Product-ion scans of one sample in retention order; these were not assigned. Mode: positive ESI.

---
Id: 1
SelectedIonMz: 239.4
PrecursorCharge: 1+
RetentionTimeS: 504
peak_mz: [55.1, 85.1, 95.1, 101.1, 111.2, 121.2, 123.2, 123.2, 133.2, 137.2, 157.3, 161.3, 175.3, 179.3, 193.3, 203.3, 207.3, 221.3, 239.4, 239.4]
intensity: [13, 7, 20, 13, 32, 40, 37, 22, 24, 21, 20, 40, 40, 68, 33, 34, 71, 24, 100, 41]

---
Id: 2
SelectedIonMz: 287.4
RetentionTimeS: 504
peak_mz: [101.1, 109.2, 111.2, 121.2, 135.2, 137.2, 157.3, 175.3, 179.3, 185.3, 193.3, 203.3, 211.3, 221.3, 237.3, 239.4, 287.4]
intensity: [6, 7, 10, 29, 8, 8, 7, 19, 9, 7, 24, 28, 7, 25, 8, 100, 8]

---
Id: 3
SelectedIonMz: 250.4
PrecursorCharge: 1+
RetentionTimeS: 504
peak_mz: [57.1, 69.1, 94.2, 97.2, 134.2, 148.3, 162.3, 162.3, 172.3, 176.3, 190.3, 191.3, 250.4]
intensity: [3, 11, 3, 17, 8, 4, 11, 9, 4, 6, 43, 13, 100]

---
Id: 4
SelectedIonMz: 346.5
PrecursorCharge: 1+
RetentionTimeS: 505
peak_mz: [61.1, 110.2, 111.2, 128.2, 158.2, 159.2, 176.2, 194.3, 205.3, 219.3, 251.4, 279.4, 297.4, 298.5, 328.5, 329.5, 346.5, 346.6]
intensity: [13, 22, 7, 33, 15, 13, 65, 39, 7, 7, 7, 9, 7, 12, 20, 12, 100, 15]

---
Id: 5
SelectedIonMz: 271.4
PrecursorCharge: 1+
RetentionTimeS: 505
peak_mz: [85.1, 101.1, 109.2, 111.2, 119.2, 121.2, 123.2, 133.2, 137.2, 157.3, 175.3, 179.2, 179.3, 193.3, 203.3, 211.3, 221.3, 239.4]
intensity: [10, 21, 33, 34, 26, 72, 26, 26, 31, 24, 77, 32, 52, 79, 69, 28, 66, 100]

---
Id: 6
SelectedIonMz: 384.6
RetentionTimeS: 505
peak_mz: [247.3, 271.4, 275.4, 275.4, 289.4, 289.4, 307.4, 307.5, 317.5, 321.5, 321.5, 335.4, 335.5, 349.5, 353.4, 367.5, 367.5]
intensity: [42, 42, 43, 40, 46, 65, 61, 85, 56, 40, 45, 63, 80, 100, 23, 67, 91]

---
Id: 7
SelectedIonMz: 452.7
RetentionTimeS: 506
peak_mz: [339.5, 357.5, 357.5, 375.5, 375.6, 385.5, 389.6, 399.6, 403.5, 403.6, 417.6, 417.6, 421.6, 435.6, 435.6, 452.6, 452.7]
intensity: [33, 37, 59, 39, 36, 40, 34, 38, 53, 48, 54, 99, 30, 70, 100, 48, 54]

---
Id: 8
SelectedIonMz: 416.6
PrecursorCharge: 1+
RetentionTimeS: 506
peak_mz: [233.3, 247.3, 261.4, 289.4, 293.4, 307.4, 321.5, 335.4, 339.5, 349.5, 349.5, 353.5, 367.5, 372.7, 381.5, 381.6, 399.6, 416.7, 416.7]
intensity: [36, 39, 39, 62, 36, 59, 83, 54, 76, 87, 40, 47, 99, 20, 100, 63, 55, 44, 21]

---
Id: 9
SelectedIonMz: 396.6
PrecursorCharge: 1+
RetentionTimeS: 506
peak_mz: [127.2, 186.3, 265.3, 273.4, 287.4, 301.4, 305.4, 315.5, 319.4, 319.5, 329.5, 333.4, 333.5, 347.5, 347.5, 361.5, 379.5, 379.6, 396.6]
intensity: [25, 37, 77, 32, 35, 49, 28, 29, 31, 48, 40, 45, 33, 35, 53, 75, 44, 100, 30]

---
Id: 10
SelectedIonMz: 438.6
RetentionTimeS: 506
peak_mz: [283.4, 301.4, 325.5, 329.5, 343.5, 357.5, 361.5, 371.5, 375.6, 385.5, 389.5, 403.6, 421.6, 421.6, 438.6, 438.6]
intensity: [27, 30, 27, 30, 52, 31, 36, 40, 43, 32, 60, 80, 35, 100, 34, 32]

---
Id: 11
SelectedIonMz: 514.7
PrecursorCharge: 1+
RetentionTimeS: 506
peak_mz: [387.5, 401.6, 405.6, 419.5, 419.6, 429.6, 429.6, 433.6, 447.6, 447.6, 447.6, 448.6, 461.6, 461.7, 465.6, 465.6, 465.7, 466.6, 479.7, 479.7, 480.7, 497.7, 497.7, 498.7, 514.8, 514.9]
intensity: [34, 42, 36, 31, 51, 44, 30, 39, 28, 68, 38, 31, 38, 37, 35, 70, 30, 29, 100, 59, 44, 38, 27, 32, 21, 19]

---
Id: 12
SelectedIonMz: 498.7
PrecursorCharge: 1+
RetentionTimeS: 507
peak_mz: [373.5, 373.5, 387.5, 387.6, 391.5, 405.6, 405.6, 419.6, 433.6, 433.6, 437.7, 447.6, 447.6, 451.6, 451.6, 452.6, 465.6, 465.7, 466.7, 483.7, 483.7, 484.7, 484.7]
intensity: [42, 35, 40, 37, 39, 55, 43, 36, 76, 72, 25, 38, 52, 95, 48, 37, 90, 100, 21, 52, 41, 28, 22]

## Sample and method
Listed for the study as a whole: Synechococcus, environmental samples
Instrument: Orbitrap ID-X
This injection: extract: PPL solid-phase extraction; method: Orbitrap ID-X, positive mode, MS2
Project: DOM Interlab-LCMS 2021 - lab13
Keywords: DOM, Interlab study
